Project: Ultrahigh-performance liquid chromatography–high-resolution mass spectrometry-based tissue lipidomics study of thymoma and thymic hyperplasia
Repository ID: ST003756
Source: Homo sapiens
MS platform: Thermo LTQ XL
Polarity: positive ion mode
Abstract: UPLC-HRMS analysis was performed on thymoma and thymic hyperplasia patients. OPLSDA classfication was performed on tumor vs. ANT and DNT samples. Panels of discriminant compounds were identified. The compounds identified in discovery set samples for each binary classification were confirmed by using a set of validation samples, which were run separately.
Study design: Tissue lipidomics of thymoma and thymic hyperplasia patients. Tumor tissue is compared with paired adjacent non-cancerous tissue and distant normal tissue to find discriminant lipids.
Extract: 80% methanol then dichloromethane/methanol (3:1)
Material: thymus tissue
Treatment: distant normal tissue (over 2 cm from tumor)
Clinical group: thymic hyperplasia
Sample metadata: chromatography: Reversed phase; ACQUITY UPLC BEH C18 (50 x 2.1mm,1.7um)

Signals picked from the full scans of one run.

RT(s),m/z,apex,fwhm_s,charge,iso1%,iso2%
39,693.550,3.5e4,6,1,49,-
39,393.266,3.5e4,8,-,-,-
39,1024.776,3.4e4,6,1,72,-
39,605.498,3.0e4,4,1,25,-
39,200.143,2.6e4,8,-,-,-
39,421.308,2.6e4,9,-,-,-
39,433.227,2.2e4,8,-,-,-
39,265.087,1.9e4,8,-,-,-
39,302.166,1.8e4,6,-,-,-
39,646.269,1.7e4,6,-,-,-
39,422.312,1.5e4,9,-,-,-
39,697.452,1.4e4,8,-,-,-
39,362.316,1.4e4,5,-,-,-
39,463.277,9.9e3,10,-,-,-
39,394.315,8.8e3,6,-,-,-
39,176.111,8.6e3,13,-,-,-
39,256.254,8.4e3,8,-,-,-
39,524.621,8.3e3,7,-,-,-
39,256.250,8.1e3,7,-,-,-
39,622.290,7.8e3,9,-,-,-
39,274.253,4.7e4,7,-,-,-
39,274.243,3.5e4,8,-,-,-
39,588.430,2.7e4,9,1,56,-
39,432.263,2.6e4,9,-,-,-
39,409.280,2.5e4,7,-,-,-
39,632.456,2.3e4,7,-,-,-
39,763.991,1.4e4,5,2,63,-
39,393.236,1.3e4,8,-,-,-
39,177.127,1.0e4,6,-,-,-
40,483.247,2.8e4,11,-,-,-
40,305.304,2.0e4,14,-,-,-
40,274.307,1.9e4,8,-,-,-
40,741.478,1.8e4,10,-,-,-
40,502.279,1.8e4,11,-,-,-
40,186.222,1.6e4,7,-,-,-
40,275.264,1.3e4,7,-,-,-
40,274.337,1.3e4,7,-,-,-
40,364.144,1.3e4,5,-,-,-
40,274.205,1.2e4,5,-,-,-
40,460.247,9.8e3,4,-,-,-
40,214.091,9.7e3,5,-,-,-
40,390.363,7.2e3,7,-,-,-
41,244.264,3.6e4,8,-,-,-
41,719.464,2.6e4,8,2,54,-
41,786.005,1.6e4,6,2,61,-
41,345.204,1.5e4,5,-,-,-
41,697.955,1.3e4,8,-,-,-
41,151.035,1.2e4,23,-,-,-
41,653.424,9.3e3,7,-,-,-
41,389.230,6.6e3,6,-,-,-
42,397.269,2.5e4,8,-,-,-
42,665.535,2.3e4,6,-,-,-
42,450.203,1.9e4,6,-,-,-
42,294.207,1.5e4,6,-,-,-
42,329.230,1.3e4,6,-,-,-
42,699.525,9.1e3,4,-,-,-
42,808.021,8.2e3,6,-,-,-
42,322.238,5.4e3,5,-,-,-
43,198.275,2.8e4,16,-,-,-
43,675.438,1.4e4,10,2,100,-
43,708.284,1.3e4,5,-,-,-
43,227.164,1.2e4,6,-,-,-
43,301.178,1.2e4,6,-,-,-
43,631.413,1.2e4,6,-,-,-
43,723.296,1.1e4,10,-,-,-
43,414.227,1.0e4,5,-,-,-
43,706.273,9.9e3,9,-,-,-
43,294.243,9.9e3,9,-,-,-
43,198.359,6.1e3,4,-,-,-
44,314.342,3.9e4,7,-,-,-
44,397.200,2.6e4,5,-,-,-
44,620.435,2.3e4,5,1,35,-
44,366.284,2.0e4,4,-,-,-
44,376.321,2.0e4,5,-,-,-
44,664.461,1.4e4,5,-,-,-
44,478.816,1.1e4,6,-,-,-
44,709.288,9.7e3,5,-,-,-
44,285.204,9.3e3,6,-,-,-
44,500.829,9.2e3,6,-,-,-
44,392.289,8.1e3,9,-,-,-
44,286.238,7.7e3,4,-,-,-
44,481.688,7.5e3,5,-,-,-
44,294.264,7.0e3,7,-,-,-
45,280.264,4.3e4,11,-,-,-
45,616.462,4.2e4,6,1,25,-
45,134.063,3.1e4,6,-,-,-
45,328.358,2.6e4,5,-,-,-
45,704.514,1.7e4,5,-,-,-
45,442.258,1.6e4,7,-,-,-
45,797.312,1.6e4,5,-,-,-
45,798.316,1.4e4,5,-,-,-
45,338.290,1.3e4,6,-,-,-
45,748.540,1.2e4,5,-,-,-
45,272.296,1.2e4,9,-,-,-
45,286.274,1.2e4,7,-,-,-
45,564.295,1.1e4,4,-,-,-
45,575.382,1.1e4,6,2,44,-
45,516.388,1.1e4,6,-,-,-
45,429.375,1.0e4,6,-,-,-
45,245.175,9.8e3,6,-,-,-
45,443.672,8.5e3,9,-,-,-
45,792.569,6.6e3,4,-,-,-
46,205.086,4.6e4,5,-,-,-
46,660.488,2.8e4,6,1,31,-
46,531.356,2.5e4,7,-,-,-
46,301.142,2.0e4,6,-,-,-
46,258.280,1.9e4,6,-,-,-
46,259.191,1.6e4,5,-,-,-
46,506.252,1.5e4,6,-,-,-
46,392.316,1.5e4,6,-,-,-
46,267.173,1.4e4,7,-,-,-
46,390.336,1.2e4,5,-,-,-
46,251.982,1.1e4,5,-,-,-
46,322.259,1.1e4,8,-,-,-
46,317.115,1.1e4,6,-,-,-
46,265.144,9.8e3,4,-,-,-
46,416.266,8.4e3,6,-,-,-
46,560.391,7.8e3,10,-,-,-
46,531.860,7.1e3,5,-,-,-
46,704.527,5.7e3,5,-,-,-
46,366.300,4.7e3,7,-,-,-
47,389.112,3.6e4,5,-,-,-
47,368.425,3.3e4,6,1,25,-
47,232.206,2.2e4,7,-,-,-
47,800.341,1.6e4,6,-,-,-
47,780.535,1.3e4,8,-,-,-
47,553.368,9.7e3,7,2,95,-
47,449.287,9.4e3,5,-,-,-
47,534.284,9.1e3,9,-,-,-
47,465.260,8.9e3,5,-,-,-
47,421.235,8.1e3,6,-,-,-
48,799.328,4.5e4,6,1,46,15
48,736.495,3.0e4,7,1,42,-
48,487.330,3.0e4,6,2,38,-
48,321.149,2.6e4,6,-,-,-
48,824.547,2.5e4,7,1,43,-
48,232.174,2.2e4,5,-,-,-
48,284.295,1.9e4,7,-,-,-
48,509.343,1.9e4,7,2,72,-
48,868.573,1.8e4,7,1,45,-
48,465.317,1.3e4,8,2,82,-
48,405.261,1.2e4,6,-,-,-
48,634.451,1.2e4,6,-,-,-
48,370.331,1.1e4,7,-,-,-
48,912.600,9.9e3,7,1,56,-
48,597.394,8.4e3,6,-,-,-
48,398.362,7.9e3,7,-,-,-
48,361.235,6.6e3,7,-,-,-
48,966.067,6.5e3,5,-,-,-
48,312.254,6.2e3,5,-,-,-
48,130.086,4.4e3,9,-,-,-
49,692.469,3.7e4,7,1,23,-
49,780.521,3.1e4,7,1,36,-
49,354.336,2.8e4,7,-,-,-
49,648.443,2.5e4,9,1,21,-
49,562.318,2.0e4,7,1,48,-
49,502.291,1.8e4,7,-,-,-
49,604.417,1.7e4,8,1,32,-
49,590.349,1.3e4,7,-,-,-
49,590.424,1.2e4,6,-,-,-
49,313.235,1.0e4,6,-,-,-
49,499.339,9.6e3,11,-,-,-
49,357.261,9.1e3,6,-,-,-
49,442.315,8.6e3,5,-,-,-
49,456.804,7.7e3,6,-,-,-
49,486.341,7.6e3,4,-,-,-
49,372.347,7.1e3,15,-,-,-
49,548.345,6.9e3,5,-,-,-
49,504.320,6.1e3,8,-,-,-
49,722.503,5.9e3,8,-,-,-
49,373.235,5.6e3,4,-,-,-
49,455.312,5.5e3,6,-,-,-
49,333.335,5.5e3,10,-,-,-
49,344.316,4.6e3,13,-,-,-
49,278.233,4.4e3,5,-,-,-
50,300.290,3.4e4,11,-,-,-
50,228.269,3.3e4,6,-,-,-
50,324.290,2.7e4,7,1,18,-
50,478.291,2.0e4,6,-,-,-
50,287.222,1.9e4,7,-,-,-
50,546.398,1.6e4,6,-,-,-
50,398.232,1.2e4,8,-,-,-
50,482.367,9.0e3,5,-,-,-
50,463.343,7.7e3,4,-,-,-
50,526.395,6.6e3,13,-,-,-
50,298.347,3.3e4,6,-,-,-
50,732.551,2.8e4,6,1,46,-
50,292.285,2.6e4,6,-,-,-
50,444.404,2.5e4,6,-,-,-
50,304.249,2.3e4,7,-,-,-
50,776.571,2.2e4,7,1,46,-
50,520.338,1.4e4,6,-,-,-
50,514.845,1.2e4,7,2,64,-
50,820.597,1.1e4,6,1,42,-
50,338.331,1.0e4,6,-,-,-
50,631.609,1.0e4,5,-,-,-
50,458.346,9.3e3,6,-,-,-
50,536.859,9.2e3,5,-,-,-
50,332.280,8.7e3,5,-,-,-
50,678.478,8.3e3,6,-,-,-
50,633.424,7.7e3,7,-,-,-
50,445.688,7.7e3,7,-,-,-
50,446.190,7.5e3,7,-,-,-
50,394.316,5.3e3,4,-,-,-
50,441.328,5.0e3,4,-,-,-
50,542.713,4.8e3,6,-,-,-
50,369.347,4.2e3,8,-,-,-
51,576.331,4.6e4,6,1,35,-
51,463.130,3.6e4,7,-,-,-
51,732.545,2.5e4,7,1,51,-
51,502.373,1.6e4,7,-,-,-
51,492.833,1.6e4,6,2,55,-
51,531.273,1.2e4,6,-,-,-
51,611.411,1.2e4,7,2,67,-
51,366.321,1.0e4,9,-,-,-
51,350.291,9.4e3,7,-,-,-
51,252.233,7.5e3,6,-,-,-
51,384.324,6.4e3,11,-,-,-
51,620.402,4.7e3,8,-,-,-
51,589.425,4.0e3,13,-,-,-
51,198.356,3.7e3,31,-,-,-
52,545.372,3.5e4,6,2,36,-
52,567.387,1.8e4,7,2,58,-
52,508.187,1.7e4,6,-,-,-
52,589.398,1.6e4,8,2,63,-
52,371.363,8.4e3,10,-,-,-
52,276.233,7.6e3,9,-,-,-
52,370.295,7.4e3,8,-,-,-
52,221.060,4.9e3,16,-,-,-
52,692.415,4.5e3,4,-,-,-
52,465.126,4.3e3,6,-,-,-
52,426.357,4.1e3,8,-,-,-
52,452.384,4.0e3,10,-,-,-
53,852.580,4.4e4,8,1,34,14
53,116.143,3.5e4,24,-,-,-
53,332.331,3.1e4,13,-,-,-
53,896.606,2.8e4,8,1,41,-
53,415.389,2.0e4,7,-,-,-
53,301.217,1.6e4,5,-,-,-
53,940.633,1.4e4,9,1,47,-
53,322.295,1.2e4,7,-,-,-
53,654.330,1.1e4,6,1,37,-
53,356.316,8.4e3,23,-,-,-
53,350.306,8.1e3,8,-,-,-
53,413.382,7.2e3,12,-,-,-
53,296.332,7.1e3,6,-,-,-
53,702.534,6.7e3,4,-,-,-
53,427.389,6.5e3,22,-,-,-
53,356.360,5.0e3,6,-,-,-
53,364.853,3.8e3,9,-,-,-
54,523.359,4.1e4,8,2,55,-
54,625.623,3.1e4,7,1,43,-
54,479.333,2.6e4,8,2,38,-
54,614.483,1.3e4,9,-,-,-
54,674.461,1.3e4,6,-,-,-
54,526.408,9.1e3,6,-,-,-
54,416.373,7.7e3,6,-,-,-
54,593.596,6.9e3,4,-,-,-
54,664.428,6.4e3,6,-,-,-
54,236.113,5.5e3,18,-,-,-
54,576.377,4.8e3,6,-,-,-
54,328.285,3.8e3,10,-,-,-
55,278.248,4.5e4,7,1,10,-
55,764.527,4.4e4,9,1,34,10
55,436.341,2.0e4,17,1,26,-
55,457.435,1.7e4,12,1,27,-
55,588.421,1.4e4,9,-,-,-
55,522.354,1.1e4,7,-,-,-
55,583.413,9.9e3,7,-,-,-
55,658.508,8.3e3,7,-,-,-
55,470.818,7.5e3,8,-,-,-
55,444.299,5.9e3,6,-,-,-
55,301.293,5.7e3,11,-,-,-
55,483.343,5.7e3,10,-,-,-
55,443.395,5.2e3,15,-,-,-
55,485.466,4.3e3,12,-,-,-
56,720.501,4.3e4,9,1,36,-
56,676.475,3.8e4,9,1,31,-
56,632.448,2.8e4,10,1,28,-
56,570.456,1.8e4,7,1,24,-
56,496.339,1.5e4,7,-,-,-
56,408.367,1.2e4,6,-,-,-
56,295.275,5.1e3,4,-,-,-
56,191.086,2.9e3,13,-,-,-
57,299.306,4.3e4,7,1,11,-
57,490.458,3.7e4,6,1,18,-
57,526.431,3.3e4,6,1,20,-
57,254.248,2.1e4,8,-,-,-
57,312.326,2.0e4,7,-,-,-
57,346.347,1.9e4,7,1,20,-
57,364.342,1.5e4,8,-,-,-
57,324.363,1.5e4,12,-,-,-
57,446.419,1.2e4,5,-,-,-
57,314.269,1.1e4,9,-,-,-
57,328.321,9.4e3,14,-,-,-
57,374.303,8.6e3,10,-,-,-
57,704.506,7.6e3,22,-,-,-
57,660.480,7.3e3,19,-,-,-
57,527.369,6.8e3,12,-,-,-
57,182.165,6.2e3,14,-,-,-
57,966.054,5.6e3,7,-,-,-
57,571.395,5.0e3,11,-,-,-
57,860.568,3.7e3,8,-,-,-
58,482.404,3.9e4,6,1,17,-
58,480.308,1.2e4,7,-,-,-
58,581.398,1.1e4,9,1,32,-
58,370.404,1.1e4,8,-,-,-
58,319.285,7.7e3,5,-,-,-
58,275.259,7.1e3,7,-,-,-
58,463.378,6.7e3,6,-,-,-
58,429.367,6.6e3,9,-,-,-
58,117.138,5.1e3,16,-,-,-
58,603.412,4.8e3,6,-,-,-
58,767.685,4.7e3,11,-,-,-
58,134.987,4.6e3,14,-,-,-
58,748.541,3.5e3,9,-,-,-
58,401.410,3.2e3,8,-,-,-
59,581.404,7.2e3,7,1,51,-
59,180.102,4.5e3,14,-,-,-
59,422.383,3.6e3,7,-,-,-
59,964.642,3.6e3,7,-,-,-
59,200.139,2.8e3,7,-,-,-
60,394.352,4.3e4,7,1,18,-
60,130.159,2.6e4,25,-,-,-
60,760.577,1.2e4,7,1,33,-
60,537.375,9.2e3,8,2,48,-
60,804.603,7.9e3,6,-,-,-
60,263.237,6.7e3,6,-,-,-
60,348.238,5.7e3,7,-,-,-
60,200.164,4.6e3,10,-,-,-
60,409.876,4.0e3,7,-,-,-
61,617.597,3.0e4,9,1,41,-
61,302.246,2.7e4,6,-,-,-
61,351.323,1.8e4,7,-,-,-
61,325.321,1.8e4,10,1,24,-
61,716.550,1.7e4,7,1,43,-
61,364.216,1.6e4,7,-,-,-
61,380.352,1.3e4,7,-,-,-
61,384.338,1.2e4,19,1,39,-
61,456.289,1.0e4,8,-,-,-
61,530.404,8.5e3,5,-,-,-
61,530.211,8.5e3,6,-,-,-
61,423.306,7.3e3,25,-,-,-
61,318.219,7.2e3,6,-,-,-
61,415.041,7.1e3,7,-,-,-
61,258.222,5.5e3,13,-,-,-
61,333.300,5.1e3,6,-,-,-
61,942.632,4.3e3,12,2,149,-
61,118.122,3.7e3,34,-,-,-
61,664.452,2.8e3,6,-,-,-
62,554.175,4.6e4,7,1,26,16
62,350.327,3.8e4,6,-,-,-
62,672.524,2.7e4,7,1,25,-
62,314.342,1.7e4,9,-,-,-
62,408.293,1.4e4,6,-,-,-
62,515.361,1.1e4,7,2,37,-
62,726.579,1.0e4,5,1,41,-
62,924.636,7.3e3,8,1,48,-
62,920.613,7.3e3,7,2,108,-
62,442.346,7.0e3,7,-,-,-
62,306.300,7.0e3,6,-,-,-
62,470.342,6.4e3,6,-,-,-
62,338.378,5.5e3,20,-,-,-
62,377.211,4.5e3,5,-,-,-
62,366.336,4.4e3,8,-,-,-
62,141.113,4.2e3,9,-,-,-
62,369.383,4.1e3,5,-,-,-
62,190.126,3.4e3,5,-,-,-
62,111.055,3.4e3,5,-,-,-
62,968.665,3.2e3,8,-,-,-
62,749.535,2.8e3,13,-,-,-
63,628.498,3.2e4,7,1,32,-
63,115.123,2.4e4,20,-,-,-
63,376.319,8.0e3,15,-,-,-
63,898.599,7.9e3,6,2,122,-
63,880.610,7.9e3,9,1,52,-
63,280.256,6.0e3,10,-,-,-
63,649.103,5.2e3,5,-,-,-
63,898.614,4.0e3,6,-,-,-
63,582.206,3.7e3,7,-,-,-
63,339.338,3.4e3,7,-,-,-
63,139.050,3.0e3,12,-,-,-
64,584.472,3.2e4,6,1,27,-
64,340.394,2.2e4,7,-,-,-
64,270.280,2.2e4,7,1,16,-
64,270.309,1.3e4,4,-,-,-
64,549.570,9.0e3,5,1,37,-
64,493.347,5.2e3,7,2,67,-
64,294.280,4.5e3,9,-,-,-
64,273.254,4.5e3,18,-,-,-
64,184.181,4.3e3,6,-,-,-
64,428.392,3.4e3,6,-,-,-
64,151.097,2.9e3,6,-,-,-
65,540.446,3.0e4,7,1,20,-
65,653.654,1.9e4,8,1,39,-
65,876.588,9.4e3,6,2,128,-
65,836.586,9.2e3,9,1,49,-
65,269.227,7.4e3,4,-,-,-
65,411.394,5.7e3,5,-,-,-
65,360.362,3.1e3,8,-,-,-
